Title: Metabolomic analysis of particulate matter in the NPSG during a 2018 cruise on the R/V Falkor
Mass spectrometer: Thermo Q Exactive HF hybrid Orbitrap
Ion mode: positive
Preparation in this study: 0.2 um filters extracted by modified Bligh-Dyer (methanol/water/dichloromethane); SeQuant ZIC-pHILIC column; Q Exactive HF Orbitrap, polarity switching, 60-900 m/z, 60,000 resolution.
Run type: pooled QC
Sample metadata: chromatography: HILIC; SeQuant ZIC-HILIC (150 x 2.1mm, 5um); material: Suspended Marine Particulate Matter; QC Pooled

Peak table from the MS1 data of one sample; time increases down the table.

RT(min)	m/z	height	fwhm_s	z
0.11	100.040	3.0e5	4	-
0.11	71.061	1.7e5	4	-
0.11	142.002	1.3e5	4	-
0.11	95.019	1.2e5	4	-
0.14	320.904	2.8e5	19	-
0.14	438.833	2.2e5	11	-
0.14	488.869	2.1e5	6	-
0.14	426.869	1.5e5	16	-
0.14	506.876	1.4e5	7	-
0.16	93.022	3.1e5	12	-
0.16	383.399	3.1e5	4	-
0.16	292.212	3.0e5	5	-
0.16	308.207	2.7e5	47	-
0.16	288.180	2.7e5	115	-
0.16	404.887	2.5e5	8	-
0.16	226.905	2.5e5	14	-
0.16	366.249	2.2e5	18	-
0.16	294.873	2.1e5	16	-
0.16	374.254	2.1e5	28	-
0.16	422.275	1.9e5	33	-
0.16	394.244	1.8e5	9	-
0.16	466.887	1.7e5	22	-
0.16	718.835	1.6e5	8	-
0.16	382.905	1.5e5	25	-
0.16	322.222	1.4e5	24	-
0.16	251.126	1.3e5	119	-
0.16	186.912	1.1e5	25	-
0.17	316.212	3.3e5	53	-
0.17	390.249	3.3e5	49	-
0.17	404.264	2.8e5	24	-
0.17	406.244	2.4e5	53	-
0.17	283.115	2.2e5	105	-
0.17	302.196	2.2e5	73	-
0.17	360.238	2.1e5	54	-
0.17	260.186	2.0e5	7	-
0.17	181.170	1.9e5	463	-
0.17	410.275	1.6e5	53	-
0.17	306.228	1.4e5	10	-
0.17	365.236	1.2e5	48	-
0.19	80.948	1.7e5	19	-
